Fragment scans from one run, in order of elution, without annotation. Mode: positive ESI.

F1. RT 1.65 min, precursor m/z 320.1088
m/z	Relative
42.936	76
71.086	464
76.039	472
84.045	298
88.021	218
105.074	999
114.055	213
123.112	224
145.092	168
162.018	166
186.006	70
228.043	53
241.790	80
252.246	66

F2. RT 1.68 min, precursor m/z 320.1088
m/z	Relative
44.051	461
44.073	95
45.033	473
76.018	353
76.061	77
86.992	411
133.103	167
142.059	999
142.150	76
162.015	387
189.079	67
196.064	92
223.804	67

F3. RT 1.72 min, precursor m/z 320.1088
m/z	Relative
55.059	320
59.051	371
59.078	79
61.011	572
69.069	455
76.023	192
100.113	250
105.071	999
112.124	348
114.057	198
125.075	106
137.133	123
163.045	82
274.974	82

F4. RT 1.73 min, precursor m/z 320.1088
m/z	Relative
45.029	62
57.071	387
68.051	230
71.083	740
84.045	327
84.080	112
88.026	448
89.060	999
105.068	140
105.969	124
114.063	71
141.081	73
160.037	64

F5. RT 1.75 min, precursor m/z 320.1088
m/z	Relative
45.035	220
45.047	117
104.074	257
105.071	999
107.072	245
111.114	325
114.054	687
114.938	59
237.156	56
285.250	291
285.298	100

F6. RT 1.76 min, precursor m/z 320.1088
m/z	Relative
43.052	146
45.034	330
86.062	188
89.059	664
98.977	220
105.073	999
133.028	175
135.117	318
215.025	67
219.018	162
219.058	90
240.054	72
287.112	131
303.237	505

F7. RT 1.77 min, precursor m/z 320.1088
m/z	Relative
55.020	598
57.930	72
67.054	669
67.095	60
89.059	999
89.124	93
96.083	146
96.127	60
104.068	153
105.068	940
162.023	298
199.082	165
201.156	406
226.099	215

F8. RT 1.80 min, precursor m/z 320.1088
m/z	Relative
45.037	492
45.057	122
57.071	500
71.089	477
77.044	423
89.062	359
89.087	127
96.092	658
104.051	213
105.070	999
135.035	338
177.024	167
242.042	230
247.107	388

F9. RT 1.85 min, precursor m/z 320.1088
m/z	Relative
45.034	425
69.071	149
105.076	999
107.081	505
144.013	234
174.140	49
303.226	112

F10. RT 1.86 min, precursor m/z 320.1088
m/z	Relative
43.054	999
58.061	504
71.088	466
89.060	408
99.929	51
102.055	565
102.116	66
105.070	563
106.016	57
195.167	113
263.107	61
274.221	201

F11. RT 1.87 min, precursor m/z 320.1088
m/z	Relative
69.072	432
71.083	157
74.108	43
90.979	32
105.071	999
105.141	56
138.092	56
147.078	244
147.123	34
167.918	59
173.097	242
241.090	43

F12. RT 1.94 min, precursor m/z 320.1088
m/z	Relative
71.087	461
84.102	73
105.070	999
105.116	118
112.113	276
284.099	98

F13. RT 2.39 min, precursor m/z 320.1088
m/z	Relative
57.067	256
57.082	145
71.087	999
91.872	59
130.051	112
147.121	67

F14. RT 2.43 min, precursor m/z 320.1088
m/z	Relative
45.034	999
71.094	103
90.063	638
90.112	72

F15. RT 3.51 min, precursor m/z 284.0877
m/z	Relative
55.054	125
60.081	241
67.055	155
69.071	383
71.045	123
79.051	201
83.048	143
83.084	35
114.092	999
115.090	65
197.164	250

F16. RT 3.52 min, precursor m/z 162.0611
m/z	Relative
41.040	999
56.049	495
56.087	67
93.073	384

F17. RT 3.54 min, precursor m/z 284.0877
m/z	Relative
58.066	180
73.029	131
79.052	161
86.099	125
93.070	274
93.122	33
96.082	573
114.091	999
115.091	252
131.090	29

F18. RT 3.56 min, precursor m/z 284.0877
m/z	Relative
41.041	399
44.014	278
44.036	60
67.050	190
70.066	467
79.059	417
81.067	76
97.066	86
100.111	222
114.093	999
142.083	235
145.101	111
222.213	224
225.192	166

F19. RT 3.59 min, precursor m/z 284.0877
m/z	Relative
41.042	148
55.054	220
67.055	335
69.070	238
73.028	202
79.055	218
91.053	91
96.083	325
114.091	999
119.092	271
135.080	242
168.138	155
209.165	121
266.202	148

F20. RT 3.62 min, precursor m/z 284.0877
m/z	Relative
41.037	356
44.048	321
55.017	378
67.054	526
69.070	661
79.056	479
83.088	377
91.056	610
93.070	426
95.086	687
96.087	419
114.092	999
135.081	464
266.215	452

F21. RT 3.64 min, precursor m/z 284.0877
m/z	Relative
55.056	395
60.083	536
69.072	999
79.055	184
81.069	405
83.082	191
91.053	370
93.074	315
95.079	198
96.085	205
109.102	169
114.091	616
119.078	181
123.118	301

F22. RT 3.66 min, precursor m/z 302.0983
m/z	Relative
69.070	250
79.055	124
83.084	121
93.069	229
95.084	139
98.097	277
119.091	221
121.107	161
135.082	96
144.042	167
161.130	118
238.229	120
266.247	475
284.256	999

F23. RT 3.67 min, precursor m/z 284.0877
m/z	Relative
41.042	288
55.055	734
60.080	168
67.053	436
70.070	115
79.054	296
81.071	446
83.083	286
96.078	313
105.073	232
109.108	259
111.043	255
114.094	999
137.095	246

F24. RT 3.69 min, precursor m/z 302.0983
m/z	Relative
55.056	293
57.030	253
81.069	660
85.029	198
93.071	180
97.060	231
97.104	321
98.095	175
105.071	262
107.083	281
110.108	265
152.144	291
266.243	646
284.256	999

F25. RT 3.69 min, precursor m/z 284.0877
m/z	Relative
41.038	300
55.056	338
58.068	190
67.058	505
69.075	547
79.053	238
81.069	999
93.072	601
95.086	356
96.079	242
101.026	226
107.088	226
109.100	219
114.092	474

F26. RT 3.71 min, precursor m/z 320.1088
m/z	Relative
45.034	999
179.112	366
284.276	202
302.218	298

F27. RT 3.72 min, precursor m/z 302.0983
m/z	Relative
41.040	97
42.045	224
81.071	206
93.082	197
95.083	319
98.093	103
107.091	137
109.100	185
135.118	163
161.128	121
182.146	98
205.186	101
266.240	475
284.262	999

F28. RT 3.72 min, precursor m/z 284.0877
m/z	Relative
60.084	309
67.056	734
69.070	608
70.063	313
72.084	308
73.079	439
79.054	838
81.072	349
91.055	539
93.070	851
95.084	999
96.079	309
114.092	450
123.078	308

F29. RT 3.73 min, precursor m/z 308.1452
m/z	Relative
79.055	502
82.064	286
84.081	430
85.068	999
91.053	780
252.224	423
272.226	341

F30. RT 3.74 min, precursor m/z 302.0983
m/z	Relative
69.069	125
79.054	116
81.069	298
83.083	250
93.075	189
95.087	570
107.082	148
123.112	90
210.224	183
224.230	160
240.227	114
266.255	162
283.242	153
284.261	999

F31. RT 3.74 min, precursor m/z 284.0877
m/z	Relative
43.019	289
55.055	780
57.033	392
67.054	246
69.072	473
81.071	999
84.081	289
91.058	263
95.089	330
97.089	142
107.086	236
109.101	264
114.092	165
125.063	171

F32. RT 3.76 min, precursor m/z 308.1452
m/z	Relative
44.050	999
67.055	170
92.082	93
105.064	171
208.158	282
290.245	841

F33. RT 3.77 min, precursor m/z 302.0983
m/z	Relative
43.019	217
58.064	249
69.069	198
102.090	115
112.109	138
135.988	64
147.118	377
169.162	93
184.170	109
221.200	183
249.223	95
266.250	716
272.249	100
284.264	999

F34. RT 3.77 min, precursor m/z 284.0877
m/z	Relative
41.040	213
44.051	407
55.056	691
57.035	268
67.058	310
69.069	238
79.055	300
81.071	999
91.050	296
93.072	203
95.087	211
96.082	236
97.102	197
119.088	213

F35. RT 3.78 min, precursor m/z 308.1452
m/z	Relative
84.081	60
84.098	54
85.065	751
95.088	343
119.087	158
143.079	247
170.993	355
190.158	98
208.171	81
290.248	999

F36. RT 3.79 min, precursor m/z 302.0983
m/z	Relative
55.054	113
69.065	185
79.057	101
81.070	357
93.070	281
95.085	166
98.093	131
102.092	272
107.085	267
123.115	119
196.200	275
212.193	143
266.245	360
284.263	999

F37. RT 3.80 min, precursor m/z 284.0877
m/z	Relative
41.042	160
55.055	266
57.071	101
67.056	999
69.069	158
79.056	186
81.071	551
91.053	117
93.072	361
95.087	148
109.103	220
119.088	152
124.115	116
266.244	172

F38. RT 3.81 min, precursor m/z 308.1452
m/z	Relative
56.050	544
56.072	138
57.071	492
67.055	209
70.065	816
93.072	445
112.112	999
116.137	133
117.065	97
139.105	987
146.105	121
166.083	218
208.166	345
290.236	133

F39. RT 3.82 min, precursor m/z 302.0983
m/z	Relative
81.067	437
88.075	118
91.052	237
93.074	283
95.085	134
98.101	188
111.082	162
180.179	264
198.182	302
248.240	375
264.240	159
266.248	218
284.257	999
285.749	120

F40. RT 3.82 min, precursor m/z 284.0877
m/z	Relative
41.042	238
43.019	362
55.055	901
67.056	999
73.031	227
77.036	229
79.056	306
81.072	594
91.054	545
93.068	250
95.086	582
98.094	361
107.087	191
119.088	328

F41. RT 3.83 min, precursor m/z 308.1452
m/z	Relative
40.000	149
53.038	999
53.075	110
58.068	666
82.066	712
178.166	577
178.230	93
268.226	482
290.253	806
306.238	93

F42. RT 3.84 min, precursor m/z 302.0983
m/z	Relative
55.022	266
69.071	267
79.056	66
81.071	153
121.107	111
128.845	23
135.126	22
184.158	25
210.220	99
248.242	38
266.247	135
267.008	44
283.242	114
284.263	999

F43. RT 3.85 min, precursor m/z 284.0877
m/z	Relative
41.041	253
43.054	149
55.055	573
57.034	197
67.056	999
77.039	190
79.055	309
81.073	306
83.087	202
93.071	282
95.089	245
109.099	385
125.094	174
266.254	216

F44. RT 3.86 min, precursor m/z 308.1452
m/z	Relative
67.058	607
67.085	161
79.053	672
81.072	529
84.078	252
85.062	693
125.146	187
128.106	367
208.171	999
290.251	152

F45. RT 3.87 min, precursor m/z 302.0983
m/z	Relative
67.056	702
67.099	80
75.044	330
127.076	718
127.156	57
137.131	108
192.176	431
238.193	197
248.259	79
266.248	538
270.234	341
284.250	999
300.153	101

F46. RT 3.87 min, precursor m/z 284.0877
m/z	Relative
43.022	370
44.049	298
53.036	173
55.055	494
67.054	788
73.032	148
79.050	267
81.070	523
93.071	328
95.088	999
105.073	209
109.108	184
111.108	211
122.092	172

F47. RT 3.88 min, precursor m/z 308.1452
m/z	Relative
57.069	405
69.067	583
70.066	644
77.042	999
79.052	929
81.070	682
81.102	133
107.086	638
107.119	238
128.102	519
157.107	998
180.139	512
197.121	154
290.250	980

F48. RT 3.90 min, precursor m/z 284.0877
m/z	Relative
43.020	605
55.055	636
57.034	247
57.074	212
67.055	999
77.042	112
79.054	676
81.069	930
93.068	221
95.082	296
105.075	131
107.087	195
147.114	230
266.239	166

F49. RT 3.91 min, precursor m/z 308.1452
m/z	Relative
112.113	999
117.066	210
118.038	73
144.081	105
161.126	503
190.152	335
208.162	694
252.247	835

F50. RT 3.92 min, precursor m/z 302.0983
m/z	Relative
95.087	999
284.150	417
284.242	347

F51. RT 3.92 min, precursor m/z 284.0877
m/z	Relative
43.020	264
55.056	646
67.057	689
69.071	999
81.066	156
83.084	164
85.066	212
93.068	324
95.086	558
105.070	262
114.093	465
119.086	145
135.123	272
266.251	303

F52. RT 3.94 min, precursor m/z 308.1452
m/z	Relative
67.011	216
81.068	999
81.100	291
95.088	349
208.175	928
252.230	235

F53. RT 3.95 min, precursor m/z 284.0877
m/z	Relative
43.019	434
44.048	441
55.060	333
57.069	410
67.056	731
77.043	281
79.055	965
81.068	999
91.055	360
93.071	415
95.086	335
131.089	222
135.112	278
266.252	369

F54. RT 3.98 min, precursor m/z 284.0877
m/z	Relative
55.059	200
57.032	179
67.058	151
68.056	209
69.070	423
70.069	142
81.069	160
91.056	186
95.086	140
107.084	343
114.092	999
121.103	148
161.132	158
266.251	185

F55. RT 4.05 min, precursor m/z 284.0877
m/z	Relative
45.035	686
55.054	698
69.073	177
70.066	910
95.083	231
96.074	195
97.060	137
114.094	999
115.094	257
121.070	378
121.123	60
238.103	133
266.246	212
267.061	71

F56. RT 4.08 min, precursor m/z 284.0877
m/z	Relative
43.052	379
55.055	324
69.069	149
81.071	348
105.067	418
105.106	51
107.089	565
107.146	62
112.114	154
114.094	999
145.098	161
248.243	61

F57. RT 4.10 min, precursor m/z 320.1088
m/z	Relative
70.315	43
91.395	138
228.227	999
228.335	69
228.371	37

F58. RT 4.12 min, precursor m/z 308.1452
m/z	Relative
94.045	379
104.993	139
109.078	149
122.062	999
136.073	138
152.132	126
152.161	58
160.115	902
176.113	244

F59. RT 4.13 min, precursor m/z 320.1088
m/z	Relative
91.056	999
179.054	56
263.040	66
288.095	446

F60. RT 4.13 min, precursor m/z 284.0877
m/z	Relative
70.068	688
71.080	293
72.048	107
79.056	999
81.074	832
84.085	334
93.069	196
95.085	167
114.084	721
121.102	210
128.043	434
128.084	72
222.174	594
222.239	61

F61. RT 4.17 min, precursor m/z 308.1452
m/z	Relative
93.030	77
94.041	216
122.062	836
122.127	65
122.160	59
123.043	108
145.090	999
158.100	108
160.112	441

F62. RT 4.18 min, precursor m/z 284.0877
m/z	Relative
42.033	287
60.083	353
79.056	139
79.079	64
113.105	536
114.092	999
114.850	61

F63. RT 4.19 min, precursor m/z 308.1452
m/z	Relative
67.055	93
95.058	103
109.084	241
122.059	648
122.158	35
144.091	230
145.090	40
146.067	56
158.106	45
160.111	999
220.929	163
276.181	46
276.233	37
293.134	60

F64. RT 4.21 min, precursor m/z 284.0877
m/z	Relative
54.013	61
60.081	26
67.055	101
69.074	87
79.055	999
85.082	53
93.068	142
114.092	469
152.155	109
154.152	53
225.209	143

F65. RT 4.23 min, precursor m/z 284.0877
m/z	Relative
42.037	64
43.054	248
55.058	379
77.040	433
80.054	243
96.082	350
96.114	46
97.064	329
113.100	292
113.127	80
114.090	999
144.936	59
194.190	267
194.238	53

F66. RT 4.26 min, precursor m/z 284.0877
m/z	Relative
41.037	287
55.056	219
60.082	210
67.056	127
69.072	870
79.057	138
83.088	612
96.085	172
97.103	310
113.106	105
114.092	999
121.100	110
155.110	107
224.190	162

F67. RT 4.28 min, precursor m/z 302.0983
m/z	Relative
85.049	295
109.078	999
109.149	149
243.191	579

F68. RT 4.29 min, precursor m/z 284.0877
m/z	Relative
55.058	700
69.071	815
70.073	564
79.055	564
81.069	999
83.085	526
85.107	216
93.073	340
94.074	221
96.078	339
97.062	241
114.093	579
125.000	247
153.077	246

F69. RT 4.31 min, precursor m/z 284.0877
m/z	Relative
41.040	514
43.058	365
45.056	336
55.057	292
56.060	335
67.053	350
81.068	201
83.083	999
84.088	388
86.068	234
93.070	374
114.093	269
121.103	353
224.200	369

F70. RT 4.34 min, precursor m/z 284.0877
m/z	Relative
46.039	391
55.054	786
58.066	346
67.055	619
69.072	559
70.074	999
79.058	421
83.047	345
83.087	603
93.071	356
114.087	551
149.128	579
224.198	319
225.208	888

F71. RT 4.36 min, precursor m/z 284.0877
m/z	Relative
42.041	333
55.053	500
57.069	339
58.066	302
67.055	714
68.058	567
69.070	580
71.086	354
80.058	346
81.073	999
83.088	411
107.086	821
114.090	660
224.195	516

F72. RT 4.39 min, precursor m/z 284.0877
m/z	Relative
43.054	335
55.055	999
58.069	226
67.055	307
79.058	182
81.062	286
84.090	305
94.076	221
95.086	450
107.086	229
114.095	270
144.104	147
150.144	163
224.199	406

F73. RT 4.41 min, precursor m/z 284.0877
m/z	Relative
44.011	316
55.054	999
58.065	526
67.056	808
69.070	220
71.088	414
79.053	373
81.068	348
83.081	476
84.046	333
95.087	340
114.093	514
224.200	358
225.207	151

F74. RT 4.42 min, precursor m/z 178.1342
m/z	Relative
42.033	372
44.049	999
56.051	181
66.032	152
67.050	488
79.057	443
81.046	266
85.080	167
91.056	521
98.084	192
107.072	211
109.074	449
135.094	85
178.131	646

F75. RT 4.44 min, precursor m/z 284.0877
m/z	Relative
55.056	999
67.056	323
67.101	36
69.071	106
71.050	259
79.052	129
80.057	233
83.087	504
93.072	77
96.089	234
108.090	230
109.091	82
149.129	135
199.094	139

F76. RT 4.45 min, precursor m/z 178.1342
m/z	Relative
41.038	473
44.050	891
52.016	315
53.042	999
56.052	267
58.064	366
67.054	643
77.037	277
82.057	676
83.060	504
94.064	392
111.084	432
134.085	283
135.090	684

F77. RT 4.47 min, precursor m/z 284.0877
m/z	Relative
55.058	329
58.067	295
60.080	293
67.055	999
69.068	193
70.075	131
84.089	115
95.086	539
97.102	497
114.093	84
225.194	433

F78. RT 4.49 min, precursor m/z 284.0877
m/z	Relative
41.043	35
43.054	473
55.056	270
69.067	217
81.072	442
87.098	179
96.082	131
114.089	999

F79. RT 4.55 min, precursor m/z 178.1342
m/z	Relative
42.035	179
44.051	999
56.051	336
67.056	328
68.051	157
70.067	300
80.050	208
108.080	398
121.078	146
133.077	228
135.092	410
159.094	187
176.119	254
178.136	692

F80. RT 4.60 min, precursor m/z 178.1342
m/z	Relative
42.035	249
44.051	999
67.055	380
70.066	186
80.051	240
84.069	188
93.059	264
108.080	304
121.078	236
133.075	183
134.093	209
135.092	682
176.117	199
178.136	880

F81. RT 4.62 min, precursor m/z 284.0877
m/z	Relative
55.058	620
57.035	268
57.066	999
67.057	347
69.075	176

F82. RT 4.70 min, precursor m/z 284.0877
m/z	Relative
41.037	244
67.054	74
114.089	999
114.892	350
114.950	42
114.994	39
149.073	43

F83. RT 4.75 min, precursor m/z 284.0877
m/z	Relative
41.041	599
41.061	114
44.049	563
57.070	999
69.070	500
114.094	288
206.190	783
206.262	71

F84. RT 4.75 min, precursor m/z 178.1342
m/z	Relative
42.033	200
44.052	999
56.051	509
65.041	244
67.054	335
70.065	336
91.057	346
106.066	233
108.080	456
109.076	213
121.077	403
135.092	689
137.109	300
178.132	650

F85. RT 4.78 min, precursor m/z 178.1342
m/z	Relative
43.056	244
44.051	994
56.051	641
67.055	320
69.049	239
70.067	346
80.049	353
108.080	470
121.082	424
123.094	251
134.093	440
135.092	999
137.106	520
176.118	311

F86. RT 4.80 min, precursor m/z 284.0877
m/z	Relative
56.060	83
69.074	46
73.065	284
96.075	132
96.096	50
97.100	182
114.093	458
114.147	52
206.186	999
220.211	108

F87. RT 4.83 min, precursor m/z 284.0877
m/z	Relative
55.051	147
55.068	46
57.066	87
69.073	349
96.082	219
109.093	30
114.093	207
204.182	248
206.193	999
220.206	238
221.200	68

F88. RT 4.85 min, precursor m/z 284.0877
m/z	Relative
57.062	89
60.083	26
94.064	58
110.095	63
114.091	140
150.122	31
164.139	41
178.159	37
204.167	43
206.192	999
220.205	102

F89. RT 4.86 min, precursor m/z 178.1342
m/z	Relative
44.050	999
56.052	241
66.043	194
67.052	137
79.052	289
92.051	223
93.055	227
108.079	718
110.087	181
119.065	190
135.099	323
137.098	150
147.085	336
159.091	149

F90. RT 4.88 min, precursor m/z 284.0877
m/z	Relative
70.077	82
95.083	24
96.082	69
114.092	30
150.125	96
178.155	111
190.159	75
204.177	75
206.192	999
220.205	249

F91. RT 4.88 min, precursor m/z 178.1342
m/z	Relative
42.035	214
43.054	400
44.053	647
69.044	284
97.075	215
103.055	158
108.080	999
109.074	350
134.098	481
137.103	201
149.111	242
159.087	185
162.087	357
178.131	711

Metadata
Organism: Colostethus imbricolus
Instrument: 6520 Quadrupole Time-of-Flight LC/MS
This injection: material: skin
Data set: Colostethus imbricolus - SBCN column
MassIVE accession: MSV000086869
